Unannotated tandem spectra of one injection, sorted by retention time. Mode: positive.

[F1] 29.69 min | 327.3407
<peaks>
98.9853 (1.00)
105.8770 (0.02)
153.0731 (0.02)
153.8750 (0.03)
174.9939 (0.23)
222.1512 (0.02)
233.0404 (0.03)
239.8633 (0.02)
273.2099 (0.05)
282.2802 (0.02)
306.1465 (0.02)
</peaks>

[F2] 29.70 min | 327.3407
<peaks>
127.0678 (0.01)
133.1105 (0.03)
174.9903 (0.12)
231.0687 (0.01)
249.9079 (0.01)
250.9651 (1.00)
251.9868 (0.05)
253.2531 (0.01)
255.1755 (0.10)
257.2486 (0.02)
283.0151 (0.01)
291.2243 (0.02)
295.2234 (0.02)
309.3017 (0.11)
310.0281 (0.01)
</peaks>

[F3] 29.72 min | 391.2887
<peaks>
89.0859 (0.18)
113.0996 (0.23)
133.0034 (0.27)
148.9960 (0.54)
151.0459 (0.04)
167.0505 (0.22)
177.1427 (0.16)
195.0693 (1.00)
195.7829 (0.04)
251.1279 (0.05)
257.2803 (0.05)
260.9439 (0.10)
279.0885 (0.93)
279.9903 (0.04)
285.2380 (0.18)
329.2725 (0.08)
347.4287 (0.07)
373.2624 (0.09)
</peaks>

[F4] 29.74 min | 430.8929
<peaks>
208.9847 (0.13)
210.9763 (0.03)
301.3023 (0.02)
306.1497 (0.02)
311.3368 (0.08)
312.2765 (0.02)
318.8669 (0.41)
320.9214 (1.00)
341.0685 (0.05)
342.0593 (0.11)
343.1004 (0.14)
370.3417 (0.04)
371.2589 (0.08)
373.2440 (0.03)
375.2614 (0.03)
413.2691 (0.34)
414.0979 (0.05)
425.4741 (0.03)
</peaks>

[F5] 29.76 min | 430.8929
<peaks>
208.8813 (0.12)
210.9636 (0.07)
311.3271 (0.12)
318.9115 (0.46)
319.9969 (0.03)
320.9029 (1.00)
341.0592 (0.06)
342.0557 (0.10)
343.0433 (0.18)
361.3260 (0.02)
371.2857 (0.09)
373.1006 (0.02)
375.2602 (0.03)
385.2843 (0.10)
388.0478 (0.03)
401.3789 (0.02)
412.2789 (0.10)
413.3012 (0.32)
</peaks>

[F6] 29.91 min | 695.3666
<peaks>
311.3782 (0.30)
353.3094 (0.23)
356.7929 (0.18)
405.6797 (0.22)
407.4475 (0.22)
424.9954 (0.17)
427.3379 (0.22)
444.2675 (0.35)
597.6722 (0.21)
619.6111 (0.18)
622.5392 (0.26)
635.3311 (0.24)
642.6269 (0.20)
650.7828 (0.22)
651.4583 (0.28)
653.0737 (0.29)
677.3143 (1.00)
678.3522 (0.89)
</peaks>

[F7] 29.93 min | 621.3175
<peaks>
147.1184 (0.03)
159.0820 (0.03)
193.0434 (0.02)
213.1662 (0.03)
215.1453 (0.08)
223.0542 (0.09)
241.1978 (0.01)
243.1767 (0.03)
244.9999 (0.02)
271.2085 (0.17)
279.1173 (0.15)
335.1805 (0.12)
377.0960 (0.03)
433.1586 (0.23)
453.1275 (0.10)
509.1904 (0.26)
565.2534 (0.05)
621.3166 (1.00)
</peaks>

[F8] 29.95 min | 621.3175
<peaks>
215.1761 (0.04)
241.1737 (0.09)
243.1784 (0.01)
271.2344 (0.16)
279.1311 (0.06)
295.1725 (0.01)
335.1842 (0.17)
351.2820 (0.01)
377.2053 (0.03)
433.1667 (0.15)
434.2792 (0.01)
453.1042 (0.05)
509.1996 (0.43)
557.5148 (0.01)
565.2620 (1.00)
566.3079 (0.02)
603.3577 (0.02)
</peaks>

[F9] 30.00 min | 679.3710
<peaks>
182.1429 (0.08)
301.1810 (0.14)
380.3048 (0.16)
385.2900 (0.12)
398.4409 (0.18)
423.2840 (0.11)
448.4761 (0.18)
457.4563 (0.09)
464.3098 (0.11)
531.4608 (0.10)
554.4456 (0.12)
574.4813 (0.19)
619.6329 (0.56)
621.3864 (0.21)
623.5477 (0.08)
647.5163 (0.09)
661.1572 (0.41)
662.6739 (1.00)
</peaks>

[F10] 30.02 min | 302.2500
<peaks>
149.1121 (0.06)
174.2139 (0.04)
191.1225 (0.04)
192.1637 (0.05)
207.0210 (0.06)
213.2568 (0.09)
217.0988 (0.16)
240.3012 (0.29)
241.2610 (0.33)
242.0879 (0.05)
244.7869 (0.06)
246.1158 (0.16)
258.1697 (0.06)
260.2401 (0.13)
266.1963 (0.04)
267.1607 (0.08)
284.3341 (1.00)
285.2209 (0.63)
</peaks>

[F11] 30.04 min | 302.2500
<peaks>
121.0268 (0.12)
123.0645 (0.13)
128.9311 (0.10)
185.0189 (0.12)
214.0435 (0.09)
217.0240 (0.14)
223.1412 (0.10)
227.1086 (0.23)
228.0991 (0.41)
240.2120 (0.16)
241.2347 (1.00)
242.0525 (0.31)
245.1922 (0.42)
246.0962 (0.16)
256.3208 (0.22)
274.2184 (0.49)
284.3024 (0.51)
285.2304 (0.61)
</peaks>

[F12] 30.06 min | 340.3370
<peaks>
76.0922 (0.15)
139.1652 (0.04)
231.1519 (0.03)
242.1216 (0.03)
266.9437 (0.05)
280.3392 (0.05)
281.3470 (0.03)
285.1503 (0.03)
295.2219 (0.03)
296.1713 (0.03)
298.3156 (0.06)
299.2704 (0.05)
304.1696 (0.03)
305.2680 (0.06)
312.3616 (0.03)
322.2897 (1.00)
323.2702 (0.42)
324.1791 (0.03)
</peaks>

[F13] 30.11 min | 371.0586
<peaks>
106.0525 (0.08)
128.9588 (0.06)
147.0101 (0.06)
161.1101 (0.04)
194.9656 (0.19)
241.1706 (0.09)
259.1165 (0.27)
268.7076 (0.05)
287.0346 (0.04)
294.9939 (0.13)
309.2143 (0.05)
310.3743 (0.07)
311.0284 (0.06)
328.1407 (0.03)
328.9976 (0.82)
330.0721 (0.04)
353.0141 (0.21)
355.0368 (1.00)
</peaks>

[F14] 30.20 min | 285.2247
<peaks>
143.1559 (0.08)
169.1318 (0.07)
187.0608 (0.30)
197.1872 (0.14)
213.2704 (0.17)
217.2772 (0.07)
223.0031 (0.27)
225.1942 (0.24)
227.1559 (0.10)
229.1967 (0.35)
235.2217 (0.09)
243.1366 (0.24)
248.1492 (0.14)
250.2381 (0.29)
253.2984 (0.13)
257.2780 (0.13)
267.2103 (1.00)
268.3088 (0.49)
</peaks>

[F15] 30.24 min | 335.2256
<peaks>
95.0811 (0.07)
113.1366 (0.09)
148.9522 (0.87)
195.0074 (0.12)
205.1059 (1.00)
215.1592 (0.09)
223.0623 (0.65)
233.0729 (0.54)
249.2230 (0.08)
251.1541 (0.06)
261.2331 (0.13)
275.1424 (0.17)
277.1400 (0.11)
291.1088 (0.14)
292.2264 (0.07)
313.9655 (0.06)
317.2324 (0.78)
318.1644 (0.23)
</peaks>

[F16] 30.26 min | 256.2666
<peaks>
102.0452 (0.13)
168.0842 (0.07)
172.1189 (0.10)
177.1646 (0.06)
180.0974 (0.10)
186.0870 (0.07)
192.1644 (0.09)
196.2348 (0.19)
200.2104 (0.08)
206.2637 (0.20)
210.2548 (0.13)
212.2159 (0.08)
220.2649 (0.20)
224.1987 (0.11)
228.1784 (0.09)
238.2089 (1.00)
239.1451 (0.28)
239.9921 (0.07)
</peaks>

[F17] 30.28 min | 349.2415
<peaks>
101.0593 (0.08)
149.0726 (0.53)
151.0983 (0.07)
152.1596 (0.05)
177.1520 (0.05)
195.1319 (0.16)
233.0579 (1.00)
247.0430 (0.89)
249.2363 (0.06)
251.1295 (0.20)
265.2590 (0.15)
273.1514 (0.22)
289.2121 (0.17)
291.2565 (0.28)
304.2982 (0.07)
313.3466 (0.12)
331.2158 (0.67)
332.1156 (0.10)
</peaks>

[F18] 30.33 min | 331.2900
<peaks>
95.9335 (0.02)
98.9853 (1.00)
104.9190 (0.03)
108.0456 (0.80)
109.0484 (0.04)
169.8837 (0.03)
174.9942 (0.12)
175.0173 (0.04)
176.9909 (0.34)
203.1072 (0.05)
208.8185 (0.03)
238.0527 (0.05)
252.9995 (0.06)
</peaks>

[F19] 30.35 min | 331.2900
<peaks>
95.0660 (0.02)
108.0890 (0.04)
133.0829 (0.04)
175.0268 (0.07)
177.0125 (0.06)
203.0898 (0.07)
231.1500 (0.03)
249.1882 (0.04)
252.0248 (0.04)
252.9687 (1.00)
255.0179 (0.50)
271.1068 (0.03)
272.1071 (0.03)
286.2385 (0.03)
295.2353 (0.08)
301.9365 (0.04)
313.3349 (0.68)
314.2381 (0.08)
</peaks>

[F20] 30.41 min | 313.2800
<peaks>
67.0780 (0.11)
81.0683 (0.28)
83.0960 (0.20)
95.0767 (0.53)
109.1129 (0.25)
111.0728 (0.20)
123.0796 (0.16)
137.1131 (0.15)
151.1016 (0.11)
183.0628 (0.11)
204.9516 (0.13)
221.2334 (0.12)
239.2127 (1.00)
253.2063 (0.16)
257.2112 (0.92)
263.2374 (0.15)
281.2372 (0.57)
295.1864 (0.49)
</peaks>

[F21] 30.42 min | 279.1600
<peaks>
109.1017 (0.99)
117.9427 (1.00)
133.9592 (0.96)
200.0498 (0.78)
200.0686 (0.89)
222.8923 (0.95)
222.9411 (0.89)
</peaks>

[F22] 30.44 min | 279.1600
<peaks>
103.0177 (0.04)
135.1146 (0.04)
149.1003 (0.35)
163.1052 (0.03)
167.1476 (0.14)
169.0410 (0.07)
181.1762 (0.06)
195.1964 (0.03)
205.0405 (1.00)
209.1564 (0.05)
219.1820 (0.08)
223.1019 (0.18)
233.2318 (0.04)
244.2170 (0.05)
251.1910 (0.03)
253.1809 (0.03)
258.1749 (0.07)
261.2262 (0.76)
</peaks>

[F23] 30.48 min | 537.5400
<peaks>
151.1685 (0.01)
247.2966 (0.02)
256.2025 (0.39)
257.2242 (0.01)
265.2910 (0.01)
281.0086 (0.06)
282.2219 (1.00)
282.9731 (0.03)
477.4057 (0.02)
478.3759 (0.02)
479.3416 (0.01)
493.3630 (0.01)
504.0792 (0.08)
505.2092 (0.07)
519.4076 (0.07)
520.1948 (0.31)
521.1701 (0.15)
528.4573 (0.01)
</peaks>

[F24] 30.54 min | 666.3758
<peaks>
184.0759 (0.01)
215.1451 (0.03)
223.0524 (0.02)
243.1762 (0.01)
271.2080 (0.07)
279.1173 (0.08)
311.2941 (0.01)
335.1805 (0.11)
433.1583 (0.05)
453.1267 (0.08)
509.1902 (0.41)
565.2526 (0.16)
621.3163 (1.00)
</peaks>

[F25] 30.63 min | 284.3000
<peaks>
109.1365 (0.02)
127.1004 (0.04)
158.1740 (0.14)
185.1158 (0.06)
187.1496 (0.06)
198.2183 (0.03)
223.0250 (0.08)
228.1507 (0.02)
229.2545 (0.05)
239.2569 (0.08)
242.2567 (0.04)
247.2375 (0.04)
248.1495 (0.14)
249.2413 (0.42)
252.1913 (0.03)
256.2848 (0.25)
266.1963 (0.50)
267.2919 (1.00)
</peaks>

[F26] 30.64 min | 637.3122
<peaks>
147.1182 (0.01)
239.0495 (0.01)
295.1128 (0.01)
337.0268 (0.05)
393.0903 (0.14)
469.1227 (0.03)
525.1853 (0.31)
581.2490 (1.00)
637.3120 (0.17)
</peaks>

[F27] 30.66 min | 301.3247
<peaks>
126.0322 (0.05)
170.0627 (0.06)
174.8379 (0.05)
197.8733 (0.06)
240.2344 (1.00)
252.0602 (0.05)
</peaks>

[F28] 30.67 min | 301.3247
<peaks>
125.0969 (0.06)
171.0131 (0.08)
173.1475 (0.09)
189.1657 (0.06)
201.0941 (0.07)
213.1677 (0.05)
217.1117 (0.06)
227.1416 (0.56)
233.0259 (0.04)
240.2198 (1.00)
241.1271 (0.08)
255.2054 (0.09)
267.2932 (0.04)
269.2869 (0.05)
273.3419 (0.19)
283.2541 (0.54)
286.8835 (0.12)
297.1279 (0.06)
</peaks>

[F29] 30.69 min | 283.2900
<peaks>
109.1420 (0.03)
114.1297 (0.02)
129.1108 (0.02)
135.1082 (0.02)
137.1171 (0.02)
149.1812 (0.02)
152.1359 (0.02)
177.1194 (0.02)
178.2089 (0.02)
199.2260 (0.02)
213.2079 (0.03)
227.2653 (0.04)
247.2865 (0.05)
248.2534 (0.56)
251.2681 (0.02)
265.2568 (0.15)
266.2701 (1.00)
267.1156 (0.02)
</peaks>

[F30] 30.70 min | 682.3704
<peaks>
183.1942 (0.03)
216.0721 (0.02)
298.9272 (0.02)
333.7476 (0.03)
372.6961 (0.03)
390.6538 (0.02)
393.0888 (0.04)
411.8796 (0.03)
425.2657 (0.02)
525.1854 (0.14)
571.1348 (0.03)
581.2482 (1.00)
602.4871 (0.02)
637.3109 (0.68)
</peaks>

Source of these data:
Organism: Mus musculus
Instrument: LTQ Orbitrap Velos
Preparation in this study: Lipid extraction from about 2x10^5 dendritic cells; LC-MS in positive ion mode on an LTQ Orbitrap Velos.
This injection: material: dendritic cells; treatment: West Nile virus wild type (WNV-NY); time: 8 h; method: lipidomics, positive mode, LTQ Orbitrap Velos
Project: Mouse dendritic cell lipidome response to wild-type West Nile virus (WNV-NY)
